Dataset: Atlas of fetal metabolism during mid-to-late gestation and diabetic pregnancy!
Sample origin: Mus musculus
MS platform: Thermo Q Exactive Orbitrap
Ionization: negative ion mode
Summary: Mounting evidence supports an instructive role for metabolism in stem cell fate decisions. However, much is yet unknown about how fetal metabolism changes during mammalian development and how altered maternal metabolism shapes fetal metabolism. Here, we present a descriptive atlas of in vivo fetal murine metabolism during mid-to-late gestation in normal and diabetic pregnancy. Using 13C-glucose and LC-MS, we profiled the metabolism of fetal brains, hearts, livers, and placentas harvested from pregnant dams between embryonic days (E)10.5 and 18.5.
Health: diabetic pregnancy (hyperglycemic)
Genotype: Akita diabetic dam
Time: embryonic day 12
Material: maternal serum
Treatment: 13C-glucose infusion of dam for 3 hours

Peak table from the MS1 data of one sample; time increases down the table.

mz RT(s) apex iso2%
217.1066 354 4.4e5 -
105.0176 354 4.0e5 -
114.0410 354 5.3e4 -
114.0675 354 5.3e4 -
304.0095 354 4.8e4 -
966.2315 354 4.7e4 -
214.0319 354 4.2e4 -
114.0222 354 3.9e4 -
869.7080 354 3.8e4 -
184.9882 354 3.2e4 -
320.0880 354 3.0e4 -
302.0535 354 3.0e4 -
242.0326 354 2.8e4 -
130.0129 354 2.6e4 -
495.7135 354 2.5e4 -
331.0896 354 2.1e4 -
232.0635 354 2.1e4 -
202.0706 354 1.8e4 -
321.0921 354 1.7e4 -
267.1073 354 1.6e4 -
264.1077 354 1.4e4 -
177.0388 357 4.3e5 10
249.0060 357 3.9e5 -
206.0653 357 1.6e5 -
966.4544 357 9.4e4 -
403.1369 357 4.7e4 -
358.9896 357 4.5e4 -
992.4357 357 4.4e4 -
869.9086 357 3.7e4 -
182.9793 357 2.8e4 -
169.0856 357 2.2e4 -
280.0165 357 2.0e4 -
361.0723 357 1.8e4 -
153.0263 360 1.4e5 -
305.0099 360 1.3e5 -
342.1322 360 9.7e4 -
285.0802 360 9.2e4 -
966.3440 360 8.0e4 -
281.0127 360 7.5e4 -
395.1049 360 6.1e4 -
246.1081 360 5.8e4 -
155.0002 360 5.7e4 -
346.0850 360 4.7e4 -
180.0399 360 4.3e4 -
160.0057 360 3.9e4 -
182.9964 360 3.9e4 -
114.0868 360 3.8e4 -
183.0588 360 3.7e4 -
413.1340 360 3.7e4 -
366.0145 360 3.5e4 -
180.1304 360 3.2e4 -
324.1029 360 3.2e4 -
545.1872 360 3.0e4 -
293.0977 360 2.7e4 -
309.0919 360 2.6e4 -
255.0336 360 2.5e4 -
308.0560 360 1.8e4 -
391.1525 363 4.6e5 -
263.0984 363 2.7e5 -
162.0390 363 2.5e5 -
334.1004 363 2.0e5 -
200.0218 363 1.8e5 -
354.0300 363 1.7e5 -
205.0813 363 1.2e5 -
300.0379 363 1.2e5 -
399.0943 363 1.1e5 -
405.1020 363 6.6e4 -
212.0217 363 6.6e4 -
180.0911 363 6.5e4 -
594.2072 363 6.3e4 -
258.1811 363 6.0e4 -
361.1388 363 5.9e4 -
305.0611 363 5.3e4 -
180.0491 363 4.6e4 -
966.7880 363 4.6e4 -
356.0819 363 4.1e4 -
163.0384 363 3.8e4 -
333.0105 363 3.8e4 -
369.1758 363 3.4e4 -
156.0762 363 3.3e4 -
537.1541 363 2.9e4 -
372.0918 363 2.9e4 -
869.6073 363 2.7e4 -
181.0617 363 2.7e4 -
154.0694 363 2.6e4 -
350.0744 363 2.6e4 -
131.0605 363 2.4e4 -
88.0477 363 2.4e4 -
139.0053 363 2.4e4 -
323.0715 363 2.3e4 -
142.9968 363 2.1e4 -
286.1870 363 2.0e4 -
602.2390 363 1.9e4 -
151.0594 367 4.5e5 13
202.0469 367 3.9e5 -
312.1186 367 3.8e5 -
277.0849 367 2.8e5 -
252.1075 367 1.4e5 -
114.0180 367 1.0e5 -
324.0707 367 9.8e4 -
140.0699 367 8.5e4 -
204.0283 367 6.3e4 -
242.0396 367 5.8e4 -
216.0860 367 5.7e4 -
218.0209 367 4.9e4 -
211.0596 367 3.3e4 -
221.0588 367 3.2e4 -
141.0651 367 3.2e4 -
542.2453 367 3.2e4 -
352.1340 367 3.0e4 -
178.0162 367 2.8e4 -
144.0648 367 2.6e4 -
174.0757 367 2.5e4 -
401.1542 367 2.5e4 -
247.0811 367 2.5e4 -
310.1281 367 2.4e4 -
869.5065 367 2.4e4 -
182.9936 367 2.3e4 -
300.0244 367 2.3e4 -
259.1175 367 2.3e4 -
251.0657 367 2.2e4 -
113.0591 367 2.0e4 -
114.9563 367 1.7e4 -
107.0485 367 1.5e4 -
170.9952 370 2.7e5 -
229.0467 370 1.7e5 -
182.9872 370 9.2e4 -
302.0161 370 7.9e4 -
346.1601 370 7.8e4 -
520.2633 370 6.5e4 -
159.0757 370 6.4e4 -
249.1250 370 5.6e4 -
522.2428 370 5.5e4 -
292.1501 370 5.1e4 -
295.0826 370 4.7e4 -
320.0777 370 4.6e4 -
280.1195 370 4.6e4 -
135.0107 370 4.3e4 -
544.2246 370 4.1e4 -
241.0928 370 3.9e4 -
180.0017 370 3.8e4 -
306.0988 370 3.3e4 -
869.8080 370 3.3e4 -
209.0652 370 3.0e4 -
246.0972 370 3.0e4 -
233.0653 370 2.6e4 -
88.0299 370 2.4e4 -
86.0231 370 2.4e4 -
156.0650 370 2.3e4 -
243.0858 370 2.3e4 -
131.0280 370 2.1e4 -
301.0198 370 2.0e4 -
151.0384 370 1.7e4 -
427.9628 370 1.5e4 -
233.1016 370 1.5e4 -
341.1699 373 2.3e5 -
138.0382 373 2.3e5 -
215.0909 373 1.9e5 -
264.0884 373 1.9e5 -
230.1018 373 1.1e5 -
339.1905 373 1.1e5 -
202.0819 373 7.8e4 -
224.0387 373 7.7e4 -
283.0670 373 6.6e4 -
263.0919 373 5.3e4 -
290.0867 373 4.5e4 -
363.1511 373 4.3e4 -
217.0813 373 3.9e4 -
162.0212 373 3.8e4 -
361.1725 373 3.5e4 -
629.9624 373 3.0e4 -
135.0228 373 3.0e4 -
329.1225 373 2.9e4 -
83.0122 373 2.8e4 -
316.1496 373 2.7e4 -
146.0612 373 2.7e4 -
227.1021 373 2.3e4 -
177.0324 373 1.7e4 -
200.0542 373 1.6e4 -
94.9758 373 1.6e4 -
200.0017 373 1.4e4 -
101.0227 376 5.6e5 -
164.0370 376 2.9e5 -
139.0415 376 2.5e5 -
220.1175 376 2.4e5 -
158.1169 376 1.5e5 -
205.0701 376 1.4e5 -
193.0701 376 1.4e5 -
99.0434 376 1.1e5 -
137.9849 376 5.7e4 -
945.4476 376 4.8e4 -
327.1578 376 3.4e4 -
244.1175 376 2.6e4 -
160.0961 376 2.5e4 -
342.1171 376 2.3e4 -
302.1341 376 2.0e4 -
246.0208 376 2.0e4 -
260.1126 376 2.0e4 -
245.1129 379 1.7e5 -
189.0864 379 1.6e5 -
